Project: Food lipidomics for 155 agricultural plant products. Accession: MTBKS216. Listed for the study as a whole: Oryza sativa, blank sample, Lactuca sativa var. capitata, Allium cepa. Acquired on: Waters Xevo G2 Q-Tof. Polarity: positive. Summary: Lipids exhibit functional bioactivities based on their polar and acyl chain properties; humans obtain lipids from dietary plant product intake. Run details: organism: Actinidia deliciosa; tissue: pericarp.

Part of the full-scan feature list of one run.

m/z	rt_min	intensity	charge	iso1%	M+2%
747.605	9.78	4.7e2	-	-	-
1050.890	9.78	4.3e2	-	-	-
871.575	9.79	5.2e2	-	-	-
722.684	9.79	4.4e2	1	16	-
301.211	9.80	6.4e2	-	-	-
199.172	9.80	5.2e2	-	-	-
279.161	9.80	5.0e2	-	-	-
129.102	9.80	3.8e2	-	-	-
183.154	9.80	3.4e2	-	-	-
1048.913	9.80	3.0e2	-	-	-
1061.919	9.80	5.7e2	-	-	-
872.568	9.80	5.1e2	-	-	-
769.727	9.80	3.5e2	-	-	-
125.105	9.80	3.3e2	-	-	-
932.870	9.81	3.7e2	-	-	-
1023.871	9.81	3.3e2	-	-	-
768.717	9.82	6.5e2	-	-	-
906.857	9.83	7.4e2	-	-	-
139.127	9.83	5.3e2	-	-	-
151.122	9.84	7.3e2	-	-	-
188.951	9.85	3.7e2	-	-	-
167.031	9.85	2.9e2	-	-	-
423.398	9.85	4.9e2	-	-	-
697.674	9.85	2.9e2	-	-	-
170.130	9.85	9.0e2	-	-	-
679.631	9.85	3.4e2	-	-	-
279.159	9.85	3.3e2	-	-	-
142.126	9.85	3.1e2	-	-	-
301.218	9.86	5.2e2	-	-	-
279.163	9.86	3.0e2	-	-	-
398.384	9.86	4.8e2	-	-	-
782.734	9.87	8.7e2	-	-	-
427.370	9.87	3.7e2	-	-	-
155.117	9.87	5.5e2	-	-	-
934.879	9.87	4.3e2	-	-	-
697.660	9.87	4.0e2	-	-	-
171.154	9.88	3.5e2	-	-	-
111.090	9.88	9.3e2	-	-	-
1199.977	9.89	5.5e2	-	-	-
783.750	9.89	5.5e2	-	-	-
129.102	9.89	3.9e2	-	-	-
114.093	9.89	3.8e2	-	-	-
409.374	9.89	3.2e2	-	-	-
696.663	9.90	6.4e2	-	-	-
871.579	9.90	5.4e2	-	-	-
932.877	9.90	5.2e2	-	-	-
1202.028	9.90	4.8e2	-	-	-
756.722	9.91	9.1e2	1	31	-
392.284	9.91	6.5e2	1	14	-
1203.009	9.91	6.3e2	-	-	-
128.108	9.92	4.6e2	-	-	-
958.858	9.92	3.2e2	-	-	-
149.025	9.92	7.6e2	-	-	-
1202.009	9.92	6.1e2	-	-	-
155.119	9.92	3.1e2	-	-	-
129.106	9.92	3.0e2	-	-	-
782.722	9.93	4.7e2	-	-	-
872.597	9.93	3.5e2	-	-	-
852.799	9.93	2.9e2	-	-	-
696.674	9.93	5.5e2	-	-	-
427.378	9.94	5.3e2	-	-	-
714.512	9.94	2.9e2	-	-	-
756.719	9.95	8.0e2	-	-	-
171.152	9.95	3.5e2	-	-	-
972.878	9.95	5.1e2	-	-	-
279.161	9.95	4.3e2	-	-	-
1204.018	9.95	3.8e2	-	-	-
190.959	9.95	9.1e2	-	-	-
151.125	9.95	3.8e2	-	-	-
895.853	9.95	3.7e2	-	-	-
167.036	9.96	3.4e2	-	-	-
1202.990	9.96	3.1e2	-	-	-
757.714	9.96	3.0e2	-	-	-
338.344	9.96	2.8e2	-	-	-
128.105	9.96	5.6e2	-	-	-
871.574	9.96	5.4e2	1	64	-
876.807	9.97	3.3e2	-	-	-
936.877	9.97	3.1e2	-	-	-
149.025	9.98	7.8e2	-	-	-
137.109	9.98	2.9e2	-	-	-
147.932	9.99	1.0e3	-	-	-
183.151	9.99	4.5e2	-	-	-
756.713	9.99	3.3e2	-	-	-
1062.934	9.99	2.8e2	1	59	-
149.923	9.99	4.9e2	-	-	-
1202.019	10.00	3.6e2	-	-	-
794.764	10.01	3.4e2	-	-	-
409.382	10.01	1.0e3	-	-	-
169.131	10.01	9.1e2	-	-	-
149.020	10.02	5.5e2	-	-	-
129.101	10.02	4.9e2	-	-	-
151.118	10.02	4.0e2	-	-	-
279.164	10.02	3.9e2	-	-	-
118.088	10.02	3.5e2	-	-	-
190.958	10.03	7.4e2	-	-	-
128.107	10.03	3.1e2	-	-	-
922.883	10.03	3.1e2	-	-	-
155.122	10.04	3.2e2	-	-	-
338.341	10.04	3.2e2	-	-	-
938.865	10.05	4.1e2	-	-	-
872.575	10.05	3.3e2	-	-	-
427.383	10.05	3.7e2	-	-	-
392.288	10.05	3.6e2	-	-	-
129.104	10.05	3.5e2	-	-	-
188.959	10.05	9.3e2	-	-	-
128.110	10.06	5.9e2	-	-	-
871.582	10.06	3.8e2	-	-	-
782.730	10.07	8.4e2	-	-	-
301.216	10.07	2.8e2	-	-	-
936.885	10.08	5.8e2	-	-	-
167.027	10.08	5.2e2	-	-	-
111.089	10.08	5.1e2	-	-	-
183.147	10.08	3.0e2	-	-	-
783.740	10.09	5.2e2	-	-	-
137.105	10.09	3.2e2	-	-	-
1035.940	10.09	2.9e2	-	-	-
114.094	10.10	4.0e2	-	-	-
937.870	10.10	3.1e2	-	-	-
167.039	10.10	4.3e2	-	-	-
169.133	10.11	8.0e2	-	-	-
207.163	10.11	3.4e2	-	-	-
871.586	10.11	4.7e2	-	-	-
279.164	10.11	4.6e2	-	-	-
171.150	10.12	5.6e2	-	-	-
244.212	10.14	3.3e2	-	-	-
427.374	10.15	4.4e2	-	-	-
410.388	10.15	4.0e2	-	-	-
909.852	10.15	3.0e2	-	-	-
170.125	10.16	9.5e2	-	-	-
872.579	10.16	6.2e2	-	-	-
142.122	10.16	3.0e2	-	-	-
884.832	10.16	8.0e2	-	-	-
301.218	10.16	6.4e2	-	-	-
128.109	10.16	6.2e2	-	-	-
111.093	10.17	8.1e2	-	-	-
771.731	10.17	5.6e2	1	21	-
139.121	10.17	4.2e2	-	-	-
925.853	10.17	3.1e2	-	-	-
885.847	10.18	6.3e2	-	-	-
926.874	10.19	4.2e2	-	-	-
871.574	10.19	6.4e2	-	-	-
853.836	10.19	3.9e2	-	-	-
169.135	10.20	9.0e2	-	-	-
770.736	10.20	5.9e2	-	-	-
171.146	10.21	4.6e2	-	-	-
392.295	10.21	4.4e2	-	-	-
155.117	10.21	4.3e2	-	-	-
207.155	10.21	3.9e2	-	-	-
427.377	10.21	3.3e2	-	-	-
872.570	10.22	4.2e2	-	-	-
854.821	10.22	3.5e2	-	-	-
199.173	10.23	4.5e2	-	-	-
139.123	10.23	4.2e2	-	-	-
908.848	10.23	2.9e2	-	-	-
950.883	10.24	3.6e2	-	-	-
125.109	10.24	4.6e2	-	-	-
871.546	10.24	4.5e2	-	-	-
207.162	10.24	4.3e2	-	-	-
279.158	10.24	5.4e2	-	-	-
129.103	10.24	5.4e2	-	-	-
810.762	10.24	3.4e2	-	-	-
964.934	10.24	2.9e2	-	-	-
892.814	10.25	3.0e2	-	-	-
188.960	10.26	7.2e2	-	-	-
853.826	10.26	5.4e2	-	-	-
392.289	10.27	3.3e2	-	-	-
427.380	10.27	6.5e2	-	-	-
111.092	10.28	8.2e2	-	-	-
183.153	10.28	5.9e2	-	-	-
934.880	10.28	3.8e2	-	-	-
872.572	10.29	5.4e2	-	-	-
409.378	10.29	4.8e2	-	-	-
392.282	10.29	4.4e2	-	-	-
125.105	10.29	3.9e2	-	-	-
409.388	10.29	4.1e2	-	-	-
139.122	10.29	3.3e2	-	-	-
149.024	10.30	8.6e2	-	-	-
427.360	10.30	3.6e2	-	-	-
128.102	10.30	3.2e2	-	-	-
190.960	10.30	6.5e2	-	-	-
171.147	10.30	3.9e2	-	-	-
871.567	10.31	8.9e2	-	-	-
251.189	10.32	3.1e2	-	-	-
170.130	10.32	1.0e3	-	-	-
961.891	10.32	3.2e2	-	-	-
149.022	10.33	7.6e2	-	-	-
960.863	10.34	7.0e2	-	-	-
171.150	10.34	5.3e2	-	-	-
139.124	10.34	4.4e2	-	-	-
125.105	10.34	4.5e2	-	-	-
137.109	10.34	3.9e2	-	-	-
961.900	10.34	3.4e2	-	-	-
167.036	10.34	3.0e2	-	-	-
190.958	10.35	6.3e2	-	-	-
796.755	10.35	5.5e2	-	-	-
155.120	10.35	3.4e2	-	-	-
147.932	10.35	1.0e3	-	-	-
183.143	10.36	4.1e2	-	-	-
392.278	10.36	5.0e2	-	-	-
188.957	10.37	7.0e2	-	-	-
409.392	10.37	2.8e2	-	-	-
149.927	10.37	8.4e2	-	-	-
950.922	10.38	3.4e2	-	-	-
128.108	10.38	4.2e2	-	-	-
922.863	10.39	3.6e2	-	-	-
712.491	10.40	4.5e2	-	-	-
960.891	10.40	4.1e2	-	-	-
149.025	10.40	9.1e2	-	-	-
183.153	10.41	6.7e2	-	-	-
301.216	10.41	6.0e2	-	-	-
871.560	10.41	4.4e2	-	-	-
872.575	10.41	3.8e2	-	-	-
157.135	10.41	3.2e2	-	-	-
149.932	10.42	8.8e2	-	-	-
1205.051	10.42	3.4e2	-	-	-
170.135	10.42	6.3e2	-	-	-
785.775	10.42	3.1e2	-	-	-
158.157	10.42	2.9e2	-	-	-
1247.085	10.42	2.8e2	-	-	-
1091.996	10.43	2.9e2	-	-	-
784.751	10.44	6.6e2	-	-	-
149.019	10.44	5.3e2	-	-	-
125.110	10.44	3.4e2	-	-	-
1216.011	10.44	3.5e2	-	-	-
188.960	10.44	7.5e2	-	-	-
139.123	10.45	4.5e2	-	-	-
129.106	10.45	4.5e2	-	-	-
171.148	10.45	3.9e2	-	-	-
1205.023	10.45	3.3e2	-	-	-
111.096	10.46	4.1e2	-	-	-
922.874	10.47	3.6e2	-	-	-
156.140	10.47	3.0e2	-	-	-
183.145	10.47	5.9e2	1	14	-
129.102	10.47	3.6e2	-	-	-
872.574	10.48	5.3e2	-	-	-
167.036	10.48	3.7e2	-	-	-
158.152	10.48	3.0e2	-	-	-
338.341	10.48	4.0e2	-	-	-
948.882	10.48	3.0e2	1	65	-
155.118	10.49	4.6e2	-	-	-
688.488	10.49	3.3e2	-	-	-
111.094	10.50	7.7e2	-	-	-
190.964	10.50	3.5e2	-	-	-
114.096	10.50	2.9e2	-	-	-
128.108	10.51	6.4e2	-	-	-
114.092	10.51	6.0e2	-	-	-
392.283	10.51	5.5e2	-	-	-
871.574	10.51	5.1e2	-	-	-
151.125	10.52	4.3e2	-	-	-
301.220	10.52	4.0e2	-	-	-
142.121	10.52	4.7e2	-	-	-
158.154	10.53	3.3e2	-	-	-
167.033	10.54	4.8e2	-	-	-
190.954	10.54	5.6e2	-	-	-
183.153	10.54	4.2e2	-	-	-
1206.076	10.54	3.1e2	-	-	-
712.484	10.55	4.3e2	-	-	-
409.383	10.55	3.0e2	-	-	-
209.083	10.55	3.5e2	-	-	-
948.900	10.56	3.2e2	-	-	-
151.123	10.57	4.2e2	-	-	-
872.576	10.58	6.8e2	-	-	-
183.147	10.58	5.8e2	-	-	-
128.102	10.58	5.1e2	-	-	-
301.214	10.58	4.5e2	-	-	-
139.127	10.59	3.3e2	-	-	-
170.149	10.59	5.2e2	-	-	-
279.162	10.60	4.2e2	-	-	-
199.165	10.60	3.0e2	-	-	-
937.899	10.60	2.8e2	-	-	-
149.932	10.60	8.2e2	-	-	-
142.123	10.60	4.1e2	-	-	-
872.567	10.61	5.5e2	-	-	-
410.385	10.61	3.7e2	-	-	-
301.218	10.61	3.3e2	-	-	-
170.129	10.62	9.4e2	-	-	-
139.123	10.62	4.9e2	-	-	-
237.182	10.63	3.5e2	-	-	-
881.877	10.63	2.9e2	-	-	-
155.119	10.63	3.8e2	-	-	-
188.958	10.65	6.4e2	-	-	-
1202.021	10.65	5.9e2	-	-	-
128.110	10.65	3.3e2	-	-	-
167.030	10.65	2.8e2	-	-	-
111.091	10.66	1.0e3	-	-	-
1276.128	10.66	3.4e2	-	-	-
409.382	10.66	3.3e2	-	-	-
149.932	10.66	8.4e2	-	-	-
183.148	10.66	7.3e2	-	-	-
114.088	10.66	3.1e2	-	-	-
871.569	10.66	7.0e2	-	-	-
170.122	10.67	3.6e2	-	-	-
427.377	10.67	6.9e2	-	-	-
409.365	10.67	5.1e2	-	-	-
912.865	10.67	4.7e2	-	-	-
872.581	10.68	4.0e2	1	21	-
190.957	10.69	5.6e2	-	-	-
338.342	10.69	4.5e2	-	-	-
1217.015	10.69	3.5e2	-	-	-
976.901	10.69	3.2e2	-	-	-
128.107	10.69	5.2e2	-	-	-
409.379	10.70	4.8e2	-	-	-
171.149	10.70	3.7e2	-	-	-
219.173	10.70	3.3e2	-	-	-
142.123	10.70	2.9e2	-	-	-
170.128	10.70	7.5e2	-	-	-
391.290	10.70	6.4e2	-	-	-
129.103	10.70	5.4e2	-	-	-
881.866	10.70	4.2e2	1	67	-
1217.030	10.71	7.3e2	-	-	-
871.580	10.71	5.4e2	-	-	-
125.107	10.71	4.7e2	-	-	-
1218.013	10.71	4.5e2	-	-	-
392.292	10.71	3.9e2	-	-	-
111.094	10.71	3.4e2	-	-	-
450.365	10.71	2.9e2	-	-	-
169.133	10.72	1.0e3	-	-	-
964.917	10.72	3.0e2	-	-	-
128.104	10.72	4.6e2	-	-	-
301.222	10.72	3.0e2	-	-	-
1202.989	10.73	3.8e2	-	-	-
170.130	10.73	8.8e2	-	-	-
165.139	10.73	3.7e2	-	-	-
156.133	10.73	3.1e2	-	-	-
199.172	10.73	2.9e2	-	-	-
871.540	10.74	4.8e2	-	-	-
407.361	10.74	3.0e2	-	-	-
139.122	10.74	5.3e2	-	-	-
871.604	10.74	3.6e2	-	-	-
1217.046	10.75	7.6e2	-	-	-
128.109	10.75	7.4e2	-	-	-
171.148	10.75	3.7e2	-	-	-
409.388	10.75	3.6e2	1	42	-
742.752	10.75	3.2e2	-	-	-
1127.067	10.76	4.1e2	-	-	-
147.929	10.76	6.2e2	-	-	-
155.117	10.76	3.7e2	-	-	-
1202.021	10.76	5.3e2	-	-	-
798.777	10.76	4.2e2	1	50	-
962.917	10.76	3.6e2	-	-	-
407.372	10.76	3.1e2	-	-	-
1216.996	10.77	4.5e2	-	-	-
170.130	10.77	9.3e2	-	-	-
131.105	10.78	4.2e2	-	-	-
741.729	10.78	3.1e2	-	-	-
149.931	10.79	8.4e2	-	-	-
188.960	10.79	6.1e2	-	-	-
183.145	10.79	4.2e2	-	-	-
114.092	10.79	3.7e2	-	-	-
128.106	10.79	4.5e2	-	-	-
663.616	10.79	4.0e2	-	-	-
190.955	10.80	8.2e2	-	-	-
188.956	10.80	7.0e2	-	-	-
872.588	10.80	3.8e2	-	-	-
190.959	10.80	8.0e2	-	-	-
871.587	10.80	4.0e2	-	-	-
338.332	10.80	2.8e2	-	-	-
936.883	10.80	6.4e2	-	-	-
1219.028	10.80	3.1e2	-	-	-
301.222	10.80	2.9e2	-	-	-
664.607	10.81	3.9e2	-	-	-
171.149	10.81	3.2e2	-	-	-
871.573	10.81	4.2e2	-	-	-
977.886	10.82	3.5e2	-	-	-
937.900	10.82	2.9e2	-	-	-
129.103	10.83	3.2e2	-	-	-
171.154	10.83	6.5e2	-	-	-
183.148	10.83	7.2e2	-	-	-
1120.029	10.83	5.4e2	1	107	-
978.955	10.83	4.1e2	-	-	-
978.923	10.84	6.5e2	-	-	-
988.942	10.84	3.3e2	-	-	-
301.213	10.84	3.1e2	-	-	-
151.124	10.84	6.8e2	-	-	-
392.278	10.84	5.4e2	-	-	-
142.122	10.85	4.1e2	-	-	-
279.154	10.86	3.4e2	-	-	-
427.381	10.86	5.8e2	-	-	-
1203.012	10.86	4.3e2	1	75	-
1234.085	10.86	5.4e2	-	-	-
114.091	10.86	4.1e2	-	-	-
989.936	10.86	3.2e2	-	-	-
427.375	10.88	5.3e2	-	-	-
371.312	10.88	3.2e2	-	-	-
301.208	10.88	2.9e2	-	-	-
450.344	10.88	3.6e2	-	-	-
950.915	10.88	2.8e2	-	-	-
391.280	10.89	1.0e3	-	-	-
871.561	10.89	5.6e2	-	-	-
171.152	10.89	4.7e2	-	-	-
142.117	10.89	4.0e2	-	-	-
207.159	10.90	3.0e2	-	-	-
155.114	10.91	4.9e2	-	-	-
1233.113	10.91	4.4e2	-	-	-
235.168	10.91	3.2e2	-	-	-
167.038	10.91	3.0e2	-	-	-
149.026	10.92	4.8e2	-	-	-
129.102	10.92	3.8e2	-	-	-
279.162	10.92	3.5e2	-	-	-
142.122	10.93	3.3e2	-	-	-
